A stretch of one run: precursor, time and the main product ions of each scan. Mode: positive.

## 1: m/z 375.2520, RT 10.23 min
375.2498 999
373.2081 62
356.3415 59
342.0151 95
338.9169 71
334.2398 87
333.3054 66
332.2126 67
316.2386 71
284.8561 90
281.9480 94
277.1233 67
267.0912 66
242.8916 76
225.0112 73
224.9813 85
215.9601 88
205.0778 70
203.9252 94
132.9305 59
107.9683 106
103.0603 70

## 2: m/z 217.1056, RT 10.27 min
217.1035 999
189.1245 96
187.1454 87
187.0066 56
182.1130 94
140.9930 89
135.9256 75
135.1054 82

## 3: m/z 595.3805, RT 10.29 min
595.3777 999
593.6638 115
568.2285 199
567.4785 115
567.2209 519
567.1514 150
565.2309 124
561.6622 119
558.3655 120
541.5086 115
528.9531 113
525.2339 96
507.2083 190
495.1948 98
385.1712 117
328.2238 119
327.2285 186
325.2704 122
295.1998 94
270.3182 92
198.1828 92
164.0940 103

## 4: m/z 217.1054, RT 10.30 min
217.1041 999
215.1596 115
215.0837 138
211.0198 100
208.9549 121
199.0635 71
194.0940 106
189.0861 125
187.0093 100
186.1231 129
152.0606 83
142.0774 106
129.9916 134
124.0503 117
119.0806 121

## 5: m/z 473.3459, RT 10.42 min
473.3420 999
471.0953 107
470.7847 131
453.2698 143
453.2105 121
428.3275 119
426.3158 129
422.9284 109
399.1853 117
397.1243 111
390.8592 89
383.0804 143
336.9377 99
314.9022 109
307.0027 135
289.1717 101
246.9623 117
245.1922 111
201.9378 105
156.1367 91
116.0595 135
94.0629 161

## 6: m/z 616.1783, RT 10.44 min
616.1760 999
614.1787 127
613.3265 93
594.9734 98
558.2382 98
558.1785 273
558.1499 175
557.1608 587
543.1426 107
499.1554 171
498.1522 180
483.3400 107
483.1912 92
467.5622 95
444.7724 112
328.2234 100
327.2345 436
315.2278 100
313.2241 100
311.1893 112
222.1247 93
127.0361 97

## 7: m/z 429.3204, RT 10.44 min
429.3177 999
426.7556 65
409.3086 76
407.2105 109
401.2397 76
391.1976 68
365.1627 67
351.1413 75
332.9348 71
326.3766 79
311.2959 67
307.0689 91
299.1932 64
262.8765 68
262.1413 64
255.1672 67
251.0858 67
242.9505 64
241.0774 63
223.9258 86
181.1099 79
130.1595 64

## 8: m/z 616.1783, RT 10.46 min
616.1780 999
614.1837 129
586.6727 100
563.8007 111
559.1626 86
558.1579 255
557.1611 594
528.8066 100
499.1353 108
455.9815 109
393.9896 142
341.1997 106
337.3288 91
329.2341 99
328.2310 97
327.2254 323
313.2080 100
311.1945 88
308.2629 84
257.1995 118
218.9624 99
204.0560 115

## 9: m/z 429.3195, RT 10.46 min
429.3167 999
410.3482 139
408.2288 118
407.9771 118
406.3587 154
404.1672 118
396.1217 146
389.1917 178
383.1974 154
367.9825 129
333.1420 137
313.2882 135
312.2970 311
311.2917 875
306.0690 133
279.1048 131
258.8939 135
257.2251 120
256.8805 144
210.9649 122
161.0060 124
131.0898 116

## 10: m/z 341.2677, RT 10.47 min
341.2657 999
339.2212 95
339.1937 99
324.1586 81
323.2563 83
313.2094 109
301.2001 116
287.0200 101
278.9186 91
258.9355 103
245.1829 93
240.2655 116
214.9115 89
208.9607 78
200.9859 105
187.0719 103
184.9574 175
184.0681 76
159.1126 81
147.1099 114
138.9094 85
131.0511 103

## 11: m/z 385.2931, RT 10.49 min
385.2926 999
382.3642 87
364.7524 83
361.2186 81
361.0181 111
352.0185 77
351.1453 78
351.0260 83
343.2285 77
341.0140 80
339.8960 89
336.6566 108
328.2311 110
327.2330 194
325.2115 156
324.2017 83
314.2247 83
298.9594 90
285.1788 78
202.1275 87
197.1364 87
169.0796 75

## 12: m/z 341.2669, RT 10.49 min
341.2654 999
339.3349 119
339.1893 76
323.2018 70
318.1244 70
317.9043 65
313.7415 124
302.1750 125
266.1360 83
256.1634 69
254.2525 136
229.1017 105
220.8898 120
216.8590 79
201.0791 72
197.8776 77
184.9440 86
172.1235 91
163.1114 79
160.9227 100
146.8903 76
141.0899 110

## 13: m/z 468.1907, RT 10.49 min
468.1887 999
440.2054 76
437.3706 89
432.1049 93
431.2819 87
428.9047 90
413.2682 82
397.1642 79
395.1536 130
361.9603 92
343.0883 113
324.1730 148
323.9652 103
315.2203 97
314.9412 84
295.0905 108
287.8940 81
237.0313 103
186.9794 92
180.9520 77
168.9891 82
165.0284 111

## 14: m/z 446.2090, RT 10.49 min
446.2052 999
431.1726 174
416.1609 119
415.1855 116
414.1731 306
399.1578 122
372.1778 132
358.1581 201
357.1422 157
356.1378 174
344.1783 230
343.1564 108
323.8793 107
316.1376 193
315.1438 111
312.1382 154
311.0436 105
283.2128 124
282.1688 108
272.1270 110
263.1206 136
251.1207 215

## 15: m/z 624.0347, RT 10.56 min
622.0287 999
558.0159 48
540.0056 127
477.9869 69
475.9941 43
413.9756 41
393.9707 51

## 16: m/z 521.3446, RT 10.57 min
521.3466 999
495.5625 118
492.8769 85
479.8986 143
433.5166 94
374.8402 141
327.2260 90
321.0488 101
320.2220 86
313.0157 85
293.2165 79
287.1280 96
270.3177 98
262.2446 79
248.2934 111
236.0579 100
218.0622 105
217.1932 83
184.0681 96
157.0633 88
155.0668 137
135.0037 118

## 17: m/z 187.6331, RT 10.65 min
179.1309 434
179.0271 405
170.1164 579
149.1276 825
145.9272 680
144.9384 999
135.9442 637
134.9598 709
134.0933 825
131.9733 420
128.0499 724
118.0145 608
97.9866 550

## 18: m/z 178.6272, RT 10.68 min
175.1210 917
139.9200 671
135.1103 780
131.0012 465
121.0762 753
120.0796 807
97.9897 807
95.0869 999

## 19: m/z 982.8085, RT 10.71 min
685.5222 98
684.5253 414
683.5251 999
638.5205 62
637.5162 192
619.5095 56
403.2575 46
402.2531 159
385.2417 282
384.2411 724
358.2546 77
357.2481 54
356.2463 222
339.2411 44
338.2340 228
322.2723 51

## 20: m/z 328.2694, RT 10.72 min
326.2474 452
326.2159 999
320.2790 500
312.3014 584
309.1686 481
306.7379 518
304.7404 528
304.1050 405
297.1040 604
286.3192 424
285.2930 594
285.2695 377
282.2891 481
280.0832 462
271.2511 434
267.2670 377
265.0721 518
261.9095 641
250.0621 443
233.0374 471
177.0407 377
137.1325 452

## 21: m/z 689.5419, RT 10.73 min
687.3546 67
573.1056 67
549.5336 69
547.4667 67
473.1129 78
397.2871 95
392.2929 75
390.2839 75
390.2545 168
386.2461 128
374.2586 71
356.2392 80
348.9967 74
338.2370 67
326.0389 89
323.2781 132
322.3731 82
322.2702 999
310.9383 88
289.0128 78
187.0093 67
184.0724 143

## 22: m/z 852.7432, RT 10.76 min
836.4108 80
752.4183 89
673.9176 80
669.8062 80
655.0698 94
645.1799 106
644.9828 91
637.1122 105
555.0925 89
554.4564 333
553.4591 865
552.0909 89
449.0260 80
381.9284 94
323.2726 281
322.2689 999
315.0012 78
280.9298 82
162.9995 84
158.9646 99
135.0037 91
109.1046 82

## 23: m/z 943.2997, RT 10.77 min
941.6099 57
817.3941 58
740.1315 58
730.8429 60
726.1857 45
644.0018 116
641.7723 46
557.7590 50
449.2707 46
446.9662 44
442.8231 50
342.2114 51
334.8442 46
327.2364 46
325.2193 46
323.2748 361
322.3517 52
322.2721 999
304.1709 44
188.9138 58
158.9671 56
146.9385 51

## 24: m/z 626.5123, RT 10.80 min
624.0388 124
623.8858 75
623.0295 606
580.2024 73
559.0075 82
542.0143 78
540.9975 129
476.9990 110
475.9915 91
455.9811 97
352.9620 114
330.2462 122
329.2435 999
328.2314 204
327.2279 897
325.2144 253
324.2750 103
323.2760 143
322.3102 71
322.2711 495
267.9490 69
220.1774 78

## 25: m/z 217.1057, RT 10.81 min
217.1041 999
215.1391 85
207.1607 124
195.0406 83
194.9573 43
192.9972 122
186.0715 113
177.0221 44
128.0452 111

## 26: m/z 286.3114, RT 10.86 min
286.3087 999
271.2438 64
267.2703 64
259.2367 68
252.9436 68
245.2172 75
241.0281 59
239.2424 57
224.0123 66
214.1303 79
203.1388 56
201.0791 69
179.1335 68
171.1171 109
167.1417 67
161.1394 61
161.1071 64
139.0361 77
135.1147 56
123.1211 60
119.0889 73
105.0723 55

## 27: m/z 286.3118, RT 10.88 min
286.3108 999
284.3326 66
269.2188 113
241.0095 88
237.0618 64
231.1696 61
227.1927 68
227.0668 68
226.1800 57
215.1741 106
214.0371 63
203.1444 63
187.1100 57
179.0695 56
177.1227 65
157.1605 69
151.1123 62
149.1323 99
145.1049 63
124.0392 82
119.0825 70
93.0696 62

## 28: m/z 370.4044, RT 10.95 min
370.4034 999
368.3187 126
349.1455 126
347.9974 246
340.0208 133
339.8373 116
329.9857 122
328.9923 137
327.2255 387
297.2585 114
295.9321 116
290.9819 114
265.0852 112
252.1657 187
247.2378 126
243.9319 118
242.1231 116
231.2518 137
230.2402 118
202.2139 195
139.0103 143
95.0868 112

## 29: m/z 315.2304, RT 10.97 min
315.2281 999
313.1973 81
299.2072 107
299.1384 81
285.6933 92
280.9733 146
269.9908 95
269.3045 86
268.2017 86
266.2562 85
257.1869 85
244.9774 85
232.8887 97
222.2258 90
201.1694 92
192.9148 85
186.1313 95
176.9004 99
161.8962 111
146.9627 95
105.0356 95
95.0927 86

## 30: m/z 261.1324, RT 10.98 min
261.1307 999
259.2752 257
257.0943 93
250.1377 84
249.1032 95
237.0313 111
228.9301 69
228.0967 86
226.9080 88
222.1850 120
211.0575 101
209.0327 80
192.0285 118
173.1250 130
167.9945 149
108.0884 130

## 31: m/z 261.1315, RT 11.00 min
259.2880 528
235.9998 622
234.8913 754
232.9281 829
231.1758 999
225.8847 829
217.9301 678
189.1683 829
113.9403 942

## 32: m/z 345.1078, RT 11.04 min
345.1047 999
333.7744 37
327.2186 51
325.7515 40
305.1853 37
303.3177 45
287.2123 43
286.3110 64
279.0516 42
269.2162 40
267.1597 42
251.1112 43
248.9178 37
229.0323 39
226.8779 53
220.0829 38
202.8694 47
162.9335 47
156.9436 36
156.1378 225
119.0871 35
100.0751 56

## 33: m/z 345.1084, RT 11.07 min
345.1068 999
343.2232 27
335.1465 16
324.0117 18
321.1522 22
315.1354 15
305.1818 17
303.0717 19
298.0688 16
287.2258 17
269.2880 19
247.8922 19
233.1134 18
197.0833 18
187.9167 20
184.0654 17
157.1414 41
156.1372 184
136.9205 16
134.1010 18
133.9191 17
109.0984 25

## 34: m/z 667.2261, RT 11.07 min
347.1032 100
346.1085 220
345.1065 999
156.1383 130

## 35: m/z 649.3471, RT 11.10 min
624.0391 124
617.1280 92
450.1909 103
372.8663 118
348.1831 101
347.1999 161
347.1292 99
347.0986 149
345.2223 106
345.1055 999
340.2300 90
329.2566 186
327.2263 168
327.1324 90
325.2632 90
325.2202 103
289.1888 127
261.1854 90
243.9443 92
228.0606 122
156.1389 242
48.0688 97

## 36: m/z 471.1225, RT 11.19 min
471.1207 889
469.4146 80
459.3663 89
441.7473 95
438.1324 80
382.1249 89
356.0701 70
330.1917 79
317.1985 71
293.1858 73
287.2628 67
252.9942 62
243.1274 66
200.9521 80
180.1470 62
174.1086 216
173.1173 134
172.1150 999
154.0549 76
150.1207 82
127.0361 61
116.0521 276

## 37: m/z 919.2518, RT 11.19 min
474.1166 63
473.1162 175
472.1220 310
471.1205 999
173.1201 75
172.1157 548
116.0522 211

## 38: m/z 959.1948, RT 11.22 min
959.1877 131
955.6016 133
869.9564 116
754.7183 110
569.0060 116
544.9317 141
517.9298 112
514.0690 340
513.0563 796
512.0590 460
511.0576 954
506.9868 126
487.0927 124
481.0446 155
431.0256 126
421.9714 137
340.9461 143
336.2842 108
181.0724 135
175.1129 133
172.1148 999
116.0546 216

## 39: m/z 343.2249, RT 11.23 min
343.2229 999
341.2593 72
341.2107 47
341.1335 68
324.2840 54
322.1694 65
315.1142 47
304.2572 69
290.9648 60
285.2190 65
285.1763 65
277.0737 73
273.1773 66
248.9995 91
199.1112 46
167.9944 77
163.0732 201
140.9197 81
106.0620 62
105.0335 75

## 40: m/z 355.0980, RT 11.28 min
355.0960 442
157.1404 204
156.1378 999

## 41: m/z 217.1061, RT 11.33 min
217.1033 999
215.1158 57
205.1031 92
203.1045 81
203.0537 59
194.1079 66
177.0010 52
175.9857 51
175.1182 61
156.9536 47
139.9834 62
131.0033 58
117.9604 100
112.0322 89
97.9919 95

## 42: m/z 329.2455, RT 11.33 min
329.2477 999
327.2250 405
317.1383 109
310.0861 87
298.9146 82
296.9086 128
286.3070 241
286.2788 140
283.1993 111
275.2736 125
274.2388 135
271.2347 118
257.0687 125
250.2226 125
227.1748 82
213.1820 135
213.0513 150
193.1608 138
185.0928 140
163.1470 145

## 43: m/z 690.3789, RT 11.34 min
688.8486 117
688.3829 109
645.1295 105
637.5242 132
623.1791 130
574.1638 142
524.3813 113
395.2430 111
391.3160 103
391.1585 103
385.2611 155
379.0721 159
378.3327 105
378.0739 184
377.0790 999
375.1756 147
374.3126 140
366.9831 147
337.0986 115
288.9171 103
184.0708 111
135.0037 121

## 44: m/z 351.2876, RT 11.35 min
351.2856 999
349.2602 67
349.1759 86
313.1989 79
311.2897 166
308.2036 80
303.1930 70
295.1622 95
294.2891 120
293.2878 62
293.1791 65
288.0224 75
264.2725 65
263.7939 69
192.1802 72
184.0692 198
177.0539 72
147.1147 85
137.1301 75
109.1067 67
108.9986 71
98.9622 82

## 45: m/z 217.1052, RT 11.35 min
217.1042 999
196.1652 126
181.0538 159
178.0988 122
176.0966 150
176.0016 91
174.9497 135
147.1147 119
135.0037 72
124.0326 148
115.0541 106

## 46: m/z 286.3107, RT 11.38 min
286.3101 999
284.3008 96
284.2079 144
270.3015 74
270.1837 68
269.2225 131
268.3041 78
262.9315 78
218.1123 78
200.1545 82
189.1710 77
189.0944 94
187.1427 82
187.1155 93
185.1281 71
185.0983 72
161.1301 156
140.9150 91
135.0754 90
135.0083 96
103.0745 94
95.0868 121

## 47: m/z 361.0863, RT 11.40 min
174.1120 43
173.1194 70
172.1151 999
116.0526 231

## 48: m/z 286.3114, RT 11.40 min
286.3100 999
284.2908 101
284.2015 145
283.2060 122
269.2260 93
268.2993 114
236.1434 157
231.1770 194
222.9472 145
215.1829 93
193.1552 112
170.0099 89
163.1037 132
163.0732 112
159.1137 199
149.0959 132
147.0761 165
143.0873 89
131.0826 139
123.1145 141
97.0628 149
96.0869 89

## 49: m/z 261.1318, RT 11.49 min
261.1316 999
259.2881 105
259.0917 56
256.1507 72
231.9572 59
222.2021 105
222.1783 80
201.9521 43
201.8984 97
172.1079 111
169.0978 73
152.9479 87
147.1148 75

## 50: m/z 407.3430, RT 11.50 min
407.3415 999
405.3551 138
398.3431 132
387.0544 106
384.1994 119
383.9264 115
373.2776 147
373.0142 132
338.2726 125
334.0436 113
312.2874 130
265.2909 108
264.2725 215
252.1878 155
240.8397 106
226.9500 106
222.1338 132
184.0731 125
182.0809 130
179.1815 136
161.0162 157
147.1148 121

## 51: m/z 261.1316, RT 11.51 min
261.1310 999
259.1086 69
259.0125 88
258.2796 66
256.1920 66
256.1411 148
228.1298 146
219.1069 71
204.9355 86
203.1786 92
203.1417 88
203.0679 105
196.8487 92
176.9401 86
176.8872 94
158.9621 103
139.0713 103
137.0766 122
135.0014 120
119.0611 111
118.0642 135

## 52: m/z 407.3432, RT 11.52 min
407.3409 999
398.3352 158
392.2260 99
385.1596 74
373.1931 82
359.2393 92
354.2475 82
341.2403 81
341.1741 94
339.0564 81
328.2347 115
296.1136 72
267.2248 72
264.2596 79
215.9573 87
202.9857 81
186.0743 84
184.0756 97
182.0836 128
169.1806 87
133.1028 76
131.0102 74

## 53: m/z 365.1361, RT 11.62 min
365.1359 999
345.2594 150
343.9479 141
325.2021 159
305.1925 141
284.1112 141
281.1819 180
272.8663 165
268.8802 165
268.0356 144
264.8618 153
261.0762 153
199.0609 141
190.0289 162
187.0884 159
179.0404 150
178.0272 147
175.9383 144
147.9851 147
139.1089 183
104.9992 141
95.0849 162

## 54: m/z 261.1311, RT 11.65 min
261.1298 999
259.2058 317
259.1118 54
258.2827 86
250.9378 59
206.0995 67
193.1276 63
172.9365 68
157.0508 74
121.0651 106

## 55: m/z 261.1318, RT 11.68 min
261.1308 999
259.2010 305
259.1181 80
258.2699 75
230.0998 82
228.1297 99
210.1159 47
209.2657 58
185.1280 90
161.1349 49
147.0809 102
146.9940 66
143.9934 97
129.0539 80
110.9793 97
107.0851 95

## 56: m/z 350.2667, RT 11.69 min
350.2660 836
348.2535 118
345.3516 58
335.2886 101
328.2311 94
327.2319 296
325.2237 120
312.7904 64
311.2257 122
310.2270 133
309.2178 999
308.2175 94
307.2000 270
299.9684 141
282.2791 99
280.9899 131
273.2180 90
271.9596 79
265.1110 75
264.2724 73
186.0960 109
150.1231 109

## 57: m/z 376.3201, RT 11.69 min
376.3210 999
374.2317 130
357.1563 166
332.1366 139
331.8465 125
318.0320 154
317.6630 127
317.2517 133
309.9845 148
305.9785 130
288.9113 154
287.1887 113
274.2124 130
264.9231 116
259.1726 130
254.0717 163
229.8674 127
200.0813 151
170.0592 130
153.0463 193
153.0266 133
149.1396 136

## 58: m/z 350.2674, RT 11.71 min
350.2625 132
328.2308 55
327.2283 246
325.2237 53
312.2150 41
311.2240 71
310.2234 273
309.8374 41
309.2189 999
307.2714 43
304.2647 44
287.7286 44
285.1788 44
281.9548 46
274.2684 47
239.2363 40
177.0865 43
161.0945 47

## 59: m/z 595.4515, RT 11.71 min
595.4494 79
579.5110 65
577.5061 45
571.4775 42
341.2880 40
328.2332 84
327.2288 185
324.0333 48
313.2769 68
311.2307 68
310.2234 189
309.2185 999
281.0700 55
140.1129 43

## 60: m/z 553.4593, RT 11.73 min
553.4548 999
551.4116 118
551.3306 148
524.3859 112
519.3259 122
391.3081 146
382.1541 84
371.2271 102
358.7943 88
353.2629 110
349.2076 114
348.0010 92
343.2062 104
308.2280 98
288.9147 98
285.3031 86
279.9200 84
279.2245 92
202.1557 108
184.0735 106
171.1119 106
171.0625 106

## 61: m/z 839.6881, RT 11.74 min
837.5348 133
796.7468 94
707.1342 110
662.8915 102
662.3126 92
607.1667 110
606.1472 108
576.5076 125
556.5236 151
554.4586 353
553.4565 999
491.2612 94
396.8985 116
393.8001 98
384.2194 106
350.0460 118
309.2121 90
260.9410 92
251.1112 90
240.9539 116
221.1471 125
184.0726 253

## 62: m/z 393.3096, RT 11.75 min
393.3085 999
391.1024 54
371.9522 37
370.0331 38
358.0106 37
347.1737 40
344.1987 52
339.1919 37
283.2831 49
282.2776 65
233.9741 39
229.0475 37
228.2259 35
227.2172 67
226.2161 166
214.0867 35
172.1131 40
150.9754 36
130.0506 37
112.0343 39
109.1004 39
105.0744 39

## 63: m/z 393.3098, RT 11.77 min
393.3074 999
391.3185 43
390.9892 59
383.0221 46
377.2832 56
351.2273 42
347.1803 40
346.1990 56
339.8666 40
330.9299 56
329.3244 45
303.1825 40
294.1851 47
283.2897 44
282.2752 112
274.2552 48
255.1482 49
254.2462 46
229.9217 48
227.2198 79
226.2151 66
165.0028 40

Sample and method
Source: Streptococcus sobrinus
Instrument: maXis
Sample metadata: material: biofilm extract
Study: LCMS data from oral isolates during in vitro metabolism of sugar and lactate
